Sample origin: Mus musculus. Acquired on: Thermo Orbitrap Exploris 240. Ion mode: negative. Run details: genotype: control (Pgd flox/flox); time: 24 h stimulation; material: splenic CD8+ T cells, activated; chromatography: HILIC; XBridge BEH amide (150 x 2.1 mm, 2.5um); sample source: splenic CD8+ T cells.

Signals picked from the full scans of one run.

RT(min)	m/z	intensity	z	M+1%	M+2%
3.35	94.981	1.9e6	-	-	-
3.35	96.970	1.0e6	-	-	-
3.40	94.981	1.9e6	-	-	-
3.40	78.919	1.7e6	-	-	-
3.40	129.056	1.2e6	-	-	-
3.42	80.917	1.8e6	-	-	-
3.46	80.917	2.0e6	-	-	-
3.46	78.919	1.8e6	-	-	-
3.48	96.970	1.1e6	-	-	-
3.56	129.056	2.3e6	1	6	-
3.56	80.917	2.2e6	-	-	-
3.56	78.919	2.1e6	-	-	-
3.60	255.233	6.9e6	1	17	1
3.60	80.917	2.2e6	-	-	-
3.60	129.056	2.2e6	1	7	-
3.60	94.981	1.7e6	-	-	-
3.62	80.917	2.1e6	-	-	-
3.62	96.970	8.4e5	-	-	-
3.64	87.009	7.4e5	-	-	-
3.78	353.047	4.7e6	1	22	4
3.88	227.202	1.6e6	1	14	1
3.92	171.139	1.2e6	1	10	-
3.92	134.866	8.2e5	-	-	-
3.94	199.171	1.5e6	1	11	-
3.94	132.868	8.9e5	-	-	-
3.96	149.061	7.6e6	1	9	-
3.96	157.123	1.5e6	1	9	-
3.96	289.102	9.3e5	1	15	-
3.96	530.092	8.5e5	1	29	4
3.97	307.112	8.1e7	1	17	4
3.97	87.009	2.0e7	1	3	-
3.97	333.092	1.6e7	1	16	4
3.97	343.087	1.5e7	1	16	38
3.97	121.030	1.0e7	1	6	-
3.97	265.075	3.6e6	1	8	3
3.97	135.045	3.0e6	1	8	-
3.97	101.061	2.7e6	1	4	-
3.97	115.077	2.7e6	1	5	-
3.97	96.970	2.5e6	-	-	-
3.97	174.059	2.5e6	1	6	4
3.97	253.145	2.4e6	1	12	-
3.97	229.135	2.2e6	1	13	-
3.97	241.073	2.0e6	1	10	-
3.97	188.075	1.9e6	1	7	-
3.97	498.289	1.8e6	1	29	3
3.97	143.108	1.7e6	-	-	-
3.97	129.092	1.6e6	1	5	-
3.97	85.030	1.4e6	-	-	-
3.97	301.052	1.3e6	1	6	30
3.97	241.031	1.2e6	-	-	-
3.97	615.232	1.0e6	-	-	-
3.97	271.228	8.2e5	1	14	-
3.97	202.091	7.7e5	1	9	-
3.99	98.967	1.5e6	-	-	-
3.99	89.024	8.7e5	1	3	-
4.00	192.067	1.4e6	-	-	-
4.02	96.970	4.6e6	-	-	-
4.05	96.970	4.8e6	-	-	-
4.09	94.981	1.5e6	-	-	-
4.19	87.009	3.0e6	-	-	-
4.19	98.967	1.3e6	-	-	-
4.20	96.970	3.4e6	-	-	-
4.20	94.981	1.4e6	-	-	-
4.20	134.895	9.0e5	-	-	-
4.20	134.866	7.4e5	-	-	-
4.22	98.967	1.3e6	-	-	-
4.24	169.834	3.0e6	-	-	-
4.24	167.837	2.0e6	-	-	-
4.24	171.832	1.7e6	-	-	-
4.32	98.967	1.0e6	-	-	-
4.32	349.105	7.7e5	1	16	34
4.34	134.895	7.6e5	-	-	-
4.38	94.981	1.2e6	-	-	-
4.56	96.970	2.6e6	-	-	-
4.58	98.967	1.0e6	-	-	-
4.65	98.967	1.1e6	-	-	-
4.67	94.981	8.8e5	-	-	-
4.72	96.970	2.7e6	-	-	-
4.76	98.967	1.1e6	-	-	-
4.79	96.970	2.7e6	-	-	-
4.79	87.009	2.0e6	-	-	-
4.79	277.060	7.4e5	1	10	31
4.89	70.946	7.9e5	-	-	-
4.91	96.970	2.5e6	-	-	-
4.91	87.009	2.0e6	-	-	-
4.99	70.946	1.0e6	-	-	-
5.09	96.970	2.2e6	-	-	-
5.09	87.009	1.9e6	-	-	-
5.09	70.946	1.5e6	-	-	-
5.09	72.943	1.3e6	-	-	-
5.14	96.970	2.2e6	-	-	-
5.14	72.943	1.1e6	-	-	-
5.14	98.967	9.6e5	-	-	-
5.22	87.009	1.9e6	-	-	-
5.22	72.943	1.3e6	-	-	-
5.27	70.946	1.9e6	-	-	-
5.27	87.009	1.8e6	-	-	-
5.34	70.946	2.4e6	-	-	-
5.37	72.943	2.0e6	-	-	-
5.37	116.004	7.3e5	-	-	-
5.41	96.970	2.0e6	-	-	-
5.44	70.946	2.9e6	-	-	-
5.46	72.943	2.9e6	-	-	-
5.46	116.004	1.1e6	-	-	-
5.46	118.001	7.5e5	1	1	16
5.48	96.970	2.0e6	-	-	-
5.50	70.946	3.4e6	-	-	-
5.50	87.009	1.5e6	-	-	-
5.50	116.004	8.0e5	-	-	-
5.50	98.967	7.6e5	-	-	-
5.53	96.970	2.0e6	-	-	-
5.55	70.946	3.7e6	-	-	-
5.57	70.946	3.8e6	-	-	-
5.62	70.946	4.3e6	-	-	-
5.62	87.973	1.3e6	-	-	-
5.64	72.943	3.1e6	-	-	-
5.64	96.970	1.9e6	-	-	-
5.64	89.970	8.7e5	-	-	-
5.68	142.973	1.4e6	-	-	-
5.68	140.976	1.4e6	-	-	-
5.72	72.943	3.3e6	-	-	-
5.75	195.976	9.9e5	-	-	-
5.79	70.946	4.8e6	-	-	-
5.79	72.943	3.5e6	-	-	-
5.79	142.973	1.8e6	-	-	-
5.79	87.973	1.5e6	-	-	-
5.83	70.946	4.6e6	-	-	-
5.83	89.970	1.2e6	-	-	-
5.88	70.946	4.9e6	-	-	-
5.88	195.976	1.1e6	-	-	-
5.92	87.973	1.6e6	-	-	-
5.94	70.946	5.0e6	-	-	-
6.01	72.943	3.6e6	-	-	-
6.01	193.979	9.9e5	-	-	-
6.07	72.943	3.7e6	-	-	-
6.07	140.976	2.1e6	-	-	-
6.11	197.973	7.8e5	-	-	-
6.13	96.970	1.0e6	-	-	-
6.18	140.976	2.7e6	-	-	-
6.20	89.970	1.3e6	-	-	-
6.22	70.946	5.5e6	-	-	-
6.22	72.943	4.0e6	-	-	-
6.22	142.973	2.8e6	-	-	-
6.22	144.970	8.3e5	-	-	-
6.22	123.949	8.3e5	-	-	-
6.26	125.947	8.5e5	-	-	-
6.28	87.973	2.0e6	-	-	-
6.28	193.979	1.3e6	-	-	-
6.32	142.973	2.7e6	-	-	-
6.32	89.970	1.5e6	-	-	-
6.32	125.947	9.2e5	-	-	-
6.36	96.970	9.0e5	-	-	-
6.43	142.973	2.9e6	-	-	-
6.43	195.976	2.0e6	-	-	-
6.45	70.946	6.0e6	-	-	-
6.45	74.940	7.5e5	-	-	-
6.47	123.949	9.7e5	-	-	-
6.51	96.970	7.9e5	-	-	-
6.53	72.943	4.4e6	-	-	-
6.55	74.940	7.5e5	-	-	-
6.59	70.946	7.0e6	-	-	-
6.59	89.970	1.8e6	-	-	-
6.59	197.973	1.1e6	-	-	-
6.63	72.943	4.6e6	-	-	-
6.63	142.973	3.4e6	-	-	-
6.63	123.950	1.1e6	-	-	-
6.69	70.946	6.7e6	-	-	-
6.69	142.973	4.2e6	-	-	-
6.69	74.940	7.9e5	-	-	-
6.71	72.943	5.3e6	-	-	-
6.71	140.976	3.8e6	-	-	-
6.71	87.973	3.1e6	-	-	-
6.75	89.970	2.0e6	-	-	-
6.75	144.970	1.4e6	-	-	-
6.75	108.920	7.6e5	-	-	-
6.77	106.923	7.4e5	-	-	-
6.79	142.973	4.2e6	-	-	-
6.79	197.973	1.6e6	-	-	-
6.86	142.973	6.8e6	-	-	-
6.86	87.973	5.0e6	-	-	-
6.86	195.976	4.7e6	-	-	-
6.86	192.067	2.5e6	1	10	-
6.86	144.970	2.2e6	-	-	-
6.86	178.051	2.2e6	1	7	-
6.86	530.302	1.8e6	1	25	30
6.86	74.940	1.3e6	-	-	-
6.86	106.923	1.2e6	-	-	-
6.86	108.920	1.2e6	-	-	-
6.86	558.334	8.8e5	1	28	30
6.88	123.949	2.2e6	-	-	-
6.88	96.970	1.1e6	-	-	-
6.90	89.970	3.5e6	-	-	-
6.92	72.943	8.0e6	-	-	-
6.92	142.973	7.2e6	-	-	-
6.92	127.944	7.5e5	-	-	-
6.93	140.976	7.3e6	-	-	-
6.93	144.970	2.4e6	-	-	-
6.93	74.940	1.3e6	-	-	-
6.93	89.024	1.1e6	-	-	-
6.93	301.983	9.3e5	-	-	-
6.95	195.976	5.0e6	1	0	47
6.95	193.979	3.7e6	-	-	-
6.95	123.950	2.3e6	-	-	-
6.95	248.980	1.1e6	-	-	-
6.95	303.980	7.6e5	-	-	-
6.95	329.483	7.6e5	-	-	-
6.97	70.946	1.2e7	-	-	-
6.97	72.943	8.2e6	-	-	-
6.97	87.973	5.2e6	-	-	-
6.97	89.970	3.5e6	-	-	-
6.97	125.947	2.3e6	-	-	-
6.97	106.923	1.3e6	-	-	-
6.99	74.940	1.4e6	-	-	-
6.99	108.920	1.3e6	-	-	-
6.99	89.024	1.2e6	-	-	-
7.02	89.024	1.1e6	-	-	-
7.15	169.834	4.5e6	-	-	-
7.15	167.837	3.0e6	-	-	-
7.15	171.832	2.6e6	-	-	-
7.15	170.833	1.7e6	1	1	81
7.15	213.017	1.7e6	1	6	34
7.15	96.970	1.5e6	-	-	-
7.15	243.028	1.3e6	-	-	-
7.15	89.025	1.3e6	-	-	-
7.15	134.866	1.0e6	-	-	-
7.15	132.868	9.8e5	-	-	-
7.15	94.981	7.7e5	-	-	-
7.27	141.017	8.0e5	-	-	-
7.27	98.025	8.0e5	1	3	-
7.30	112.052	8.4e5	1	3	-
7.33	89.024	1.8e6	-	-	-
7.35	141.017	9.0e5	1	4	-
7.41	89.024	7.4e6	-	-	-
7.43	89.024	9.8e6	1	6	-
7.43	94.981	7.9e5	-	-	-
7.49	187.042	1.0e6	-	-	-
7.51	89.024	1.9e7	1	3	-
7.59	89.024	3.8e7	-	-	-
7.63	89.024	4.3e7	-	-	-
7.66	157.037	3.0e6	1	4	1
7.75	90.028	2.3e6	-	-	-
7.82	170.833	2.1e6	1	4	55
7.82	168.836	1.3e6	-	-	-
7.87	89.024	1.0e8	-	-	-
7.87	187.042	1.6e7	1	6	-
7.87	186.046	4.1e6	1	8	24
7.92	89.024	1.1e8	1	0	-
7.97	89.022	7.9e5	-	-	-
8.06	89.024	1.6e8	1	3	-
8.06	188.045	1.7e6	1	3	-
8.06	221.012	1.6e6	-	-	-
8.08	219.068	1.7e6	1	7	-
8.10	89.024	1.7e8	-	-	-
8.11	221.012	1.9e6	1	6	-
8.15	89.024	1.8e8	1	0	-
8.15	201.038	8.9e5	-	-	-
8.17	187.042	3.2e7	1	7	3
8.17	186.046	7.8e6	1	6	27
8.18	90.028	6.4e6	1	14	-
8.20	89.024	1.9e8	1	0	-
8.20	289.102	3.5e6	1	14	4
8.20	218.103	3.2e6	-	-	-
8.20	333.092	1.3e6	1	18	5
8.20	112.986	7.5e5	-	-	-
8.22	89.024	1.8e8	1	0	1
8.23	307.112	1.4e7	1	16	4
8.23	227.691	3.1e6	-	-	-
8.23	189.040	1.4e6	1	7	-
8.23	351.100	8.0e5	-	-	-
8.25	89.024	1.7e8	1	2	-
8.30	218.103	1.7e7	1	10	1
8.30	437.213	2.0e6	1	21	3
8.40	203.083	2.1e6	1	11	-
8.40	151.026	2.1e6	1	5	-
8.42	89.024	2.7e7	-	-	-
8.46	164.072	4.1e6	1	10	-
8.50	141.017	9.2e5	-	-	-
8.54	89.024	1.6e7	-	-	-
8.61	141.017	1.0e6	-	-	-
8.63	130.087	2.3e6	-	-	-
8.70	89.024	1.2e7	-	-	-
8.70	170.833	1.9e6	-	-	-
8.70	172.831	1.6e6	-	-	-
8.70	168.836	1.2e6	-	-	-
8.70	134.865	8.8e5	-	-	-
8.70	132.868	8.3e5	-	-	-
8.72	146.046	1.4e6	1	4	-
8.74	130.087	6.7e6	-	-	-
8.89	128.035	7.1e7	1	4	1
8.89	89.024	1.1e7	-	-	-
8.89	130.087	9.1e6	-	-	-
8.92	129.039	4.1e6	1	2	1
8.92	279.060	3.0e6	1	11	1
8.92	257.078	2.6e6	1	11	1
8.94	128.035	7.4e7	1	0	1
9.06	89.024	9.3e6	-	-	-
9.07	128.035	5.0e7	-	-	-
9.13	130.087	8.3e6	1	0	-
9.33	130.087	1.1e7	1	0	-
9.35	141.017	1.0e6	-	-	-
9.38	89.024	7.8e6	-	-	-
9.42	89.024	7.6e6	-	-	-
9.44	130.087	9.2e6	-	-	-
9.50	141.017	1.1e6	-	-	-
9.50	170.833	9.8e5	-	-	-
9.50	172.831	7.8e5	-	-	-
9.62	130.087	4.2e6	-	-	-
9.66	148.044	8.8e5	1	4	4
9.74	128.035	2.2e7	-	-	-
9.82	129.039	2.3e6	-	-	-
9.84	89.024	6.9e6	-	-	-
9.91	89.024	7.7e6	-	-	-
10.00	89.024	7.3e6	-	-	-
10.01	128.035	8.2e7	1	6	1
10.05	128.035	8.4e7	1	6	1
10.05	279.060	2.8e6	1	12	1
10.05	257.078	2.1e6	1	12	-
10.07	89.024	8.2e6	-	-	-
10.07	227.691	1.4e6	-	-	-
10.09	128.035	8.0e7	1	0	-
10.09	308.099	2.0e7	1	13	2
10.14	89.024	8.1e6	-	-	-
10.14	141.017	1.6e6	-	-	-
10.14	180.067	1.5e6	-	-	-
10.14	215.033	1.2e6	-	-	-
10.19	129.039	2.1e6	-	-	-
10.19	71.014	7.8e5	1	3	-
10.21	89.024	7.1e6	-	-	-
10.21	179.056	3.5e6	1	6	1
10.21	132.030	8.0e5	-	-	-
10.24	367.104	2.2e6	1	12	-
10.24	141.017	1.8e6	1	4	1
10.26	215.033	2.6e6	1	6	33
10.26	201.026	8.8e5	1	11	12
10.29	180.067	2.0e6	1	10	-
10.29	146.046	1.0e6	1	4	-
10.31	124.008	4.9e6	-	-	-
10.34	124.008	7.3e6	-	-	-
10.34	132.030	1.7e6	-	-	-
10.38	304.071	7.8e5	1	7	4
10.44	132.030	5.2e6	1	4	1
10.48	287.052	4.0e6	1	11	1
10.50	89.024	4.5e6	-	-	-
10.51	351.068	2.4e6	1	12	8
10.51	116.072	1.5e6	-	-	-
10.53	124.007	3.4e7	1	0	4
10.53	135.030	6.6e6	1	4	1
10.54	124.007	3.3e7	1	0	4
10.54	249.022	6.6e6	1	4	9
10.54	271.004	1.1e6	1	3	8
10.54	499.051	1.0e6	1	8	17
10.56	89.024	4.8e6	-	-	-
10.58	116.072	2.9e6	-	-	-
10.58	94.981	7.4e5	-	-	-
10.64	116.072	3.0e6	1	5	-
10.67	89.024	2.6e6	-	-	-
10.79	89.025	2.1e6	-	-	-
10.79	116.072	1.7e6	-	-	-
10.79	141.017	7.6e5	-	-	-
10.89	89.024	3.0e6	-	-	-
10.96	215.033	2.3e6	-	-	-
10.98	94.981	7.6e5	-	-	-
11.00	181.072	5.5e6	-	-	-
11.00	101.024	2.9e6	-	-	-
11.00	113.025	1.3e6	-	-	-
11.01	89.024	6.6e6	-	-	-
11.01	113.025	2.1e6	-	-	-
11.05	89.024	7.5e6	-	-	-
11.05	369.120	3.0e6	1	13	2
11.08	71.014	4.0e6	-	-	-
11.08	217.048	1.6e6	1	6	31
11.10	101.024	5.9e6	-	-	-
11.10	119.035	2.8e6	-	-	-
11.13	89.024	1.5e7	-	-	-
11.13	71.014	4.8e6	-	-	-
11.15	119.035	5.0e6	-	-	-
11.17	71.014	5.9e6	-	-	-
11.17	141.017	1.7e6	-	-	-
11.19	101.025	8.6e6	-	-	-
11.19	245.043	1.1e6	1	6	-
11.21	89.024	2.0e7	-	-	-
11.21	71.014	8.1e6	-	-	-
11.23	113.025	9.8e6	-	-	-
11.25	71.014	9.9e6	1	4	-
11.25	143.035	6.6e6	-	-	-
11.27	181.072	1.3e7	1	7	1
11.29	101.024	1.7e7	-	-	-
11.29	141.017	1.7e6	-	-	-
11.31	85.029	8.1e5	1	5	-
11.33	119.035	8.7e6	1	4	1
11.33	114.056	2.2e6	-	-	-
11.35	179.056	9.1e7	1	7	1
11.35	89.024	2.8e7	-	-	-
11.35	359.118	1.6e7	1	13	2
11.35	239.077	1.3e7	1	9	1
11.35	71.014	1.3e7	1	3	-
11.35	161.046	1.1e7	1	6	-
11.35	113.025	1.1e7	1	5	-
11.35	131.035	3.2e6	-	-	-
11.35	149.046	2.0e6	1	5	1
